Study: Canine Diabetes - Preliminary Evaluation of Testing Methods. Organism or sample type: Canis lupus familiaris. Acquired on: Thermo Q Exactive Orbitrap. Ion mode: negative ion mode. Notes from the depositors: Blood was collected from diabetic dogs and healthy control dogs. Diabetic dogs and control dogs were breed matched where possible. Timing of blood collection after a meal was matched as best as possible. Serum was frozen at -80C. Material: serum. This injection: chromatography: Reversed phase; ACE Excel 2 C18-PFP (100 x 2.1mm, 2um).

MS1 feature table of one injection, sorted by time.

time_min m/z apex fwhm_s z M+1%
8.35 203.0019 5.1e4 4 - -
8.35 313.0000 3.9e4 4 - -
8.35 234.9115 3.3e4 50 - -
8.35 456.2008 3.3e4 9 1 27
8.35 150.0310 3.0e4 5 - -
8.36 308.1172 1.9e5 4 - -
8.38 137.0244 5.3e4 4 - -
8.39 378.9183 4.2e4 23 - -
8.41 185.0819 4.4e4 5 - -
8.42 202.1086 1.2e5 4 - -
8.42 217.1080 1.0e5 4 - -
8.42 203.0828 7.2e4 4 - -
8.42 209.0456 6.4e4 4 - -
8.42 287.0231 4.6e4 4 - -
8.42 176.0717 4.1e4 4 - -
8.42 157.0871 3.2e4 4 - -
8.43 302.1145 3.9e5 4 - -
8.43 187.0071 8.2e4 4 - -
8.43 207.0774 8.1e4 4 - -
8.43 365.1372 3.0e4 4 - -
8.45 334.0277 2.8e5 3 - -
8.45 279.0178 2.5e5 3 1 15
8.45 314.8829 2.3e5 4 - -
8.45 262.0284 2.0e5 3 - -
8.45 84.0449 1.7e5 3 - -
8.45 340.0446 1.4e5 3 - -
8.45 220.0648 1.0e5 3 1 13
8.45 221.9558 8.9e4 3 - -
8.45 264.0252 7.8e4 3 - -
8.45 402.0152 7.6e4 3 - -
8.45 187.0975 5.5e4 8 - -
8.46 230.0126 1.9e5 4 - -
8.46 320.1170 8.2e4 2 - -
8.48 336.0522 2.7e5 3 - -
8.48 326.0231 6.2e4 3 - -
8.48 252.0332 5.8e4 3 - -
8.48 273.0980 3.4e4 3 - -
8.49 233.0431 4.0e5 4 - -
8.49 172.0980 1.4e5 3 - -
8.49 223.0142 8.9e4 3 - -
8.49 295.0132 8.5e4 3 - -
8.49 186.1134 6.0e4 2 - -
8.49 320.1537 4.7e4 5 - -
8.49 481.2650 4.3e4 8 - -
8.49 471.2362 3.1e4 5 - -
8.50 114.0195 4.6e5 3 1 3
8.50 164.8361 4.5e5 4 - -
8.50 290.0411 3.8e5 3 - -
8.50 322.0518 3.7e5 4 - -
8.50 384.0225 2.1e5 3 - -
8.50 257.9342 1.6e5 3 - -
8.50 362.0406 1.2e5 3 - -
8.50 292.0377 1.1e5 4 - -
8.50 158.8467 1.0e5 4 - -
8.50 170.8334 8.4e4 4 - -
8.50 312.0237 7.2e4 2 - -
8.50 344.0595 6.8e4 2 - -
8.50 168.8363 4.4e4 4 - -
8.52 170.8709 1.9e5 5 - -
8.52 172.8679 1.2e5 7 - -
8.52 126.8811 8.8e4 5 - -
8.52 309.1006 7.9e4 4 - -
8.52 157.0869 5.8e4 3 - -
8.52 172.8304 5.7e4 4 - -
8.52 128.8781 5.6e4 7 - -
8.52 390.0394 5.3e4 3 - -
8.52 166.8330 5.1e4 4 - -
8.52 243.0330 3.7e4 3 - -
8.53 361.2231 1.3e5 6 1 21
8.53 145.0870 7.9e4 6 - -
8.55 107.0501 1.4e5 3 - -
8.56 195.0638 3.3e5 3 - -
8.56 257.0343 9.3e4 3 - -
8.56 263.0513 4.1e4 3 - -
8.58 344.8934 3.3e5 4 1 9
8.59 232.0284 3.2e5 4 1 8
8.59 104.9537 1.8e5 180 - -
8.59 283.1186 1.0e5 5 1 15
8.59 193.0352 6.5e4 4 - -
8.59 190.0510 6.4e4 4 - -
8.59 317.1240 4.5e4 4 - -
8.59 307.0955 3.7e4 4 - -
8.61 232.9146 9.2e4 52 - -
8.61 175.0974 8.6e4 15 1 10
8.61 375.1105 4.9e4 4 - -
8.62 347.1347 1.1e5 4 - -
8.62 243.9468 3.0e4 139 - -
8.64 176.9521 3.6e4 219 - -
8.65 254.9945 1.3e5 4 - -
8.65 107.0495 5.5e4 4 - -
8.65 344.0808 5.2e4 3 - -
8.65 244.9656 3.9e4 4 - -
8.65 229.1081 3.7e4 6 - -
8.65 271.9847 3.3e4 4 - -
8.65 316.9650 3.3e4 4 - -
8.65 349.1504 2.9e4 3 - -
8.66 260.0539 8.8e4 3 - -
8.66 198.0865 4.5e4 3 - -
8.66 79.9559 3.2e4 10 - -
8.68 320.1171 6.9e4 3 - -
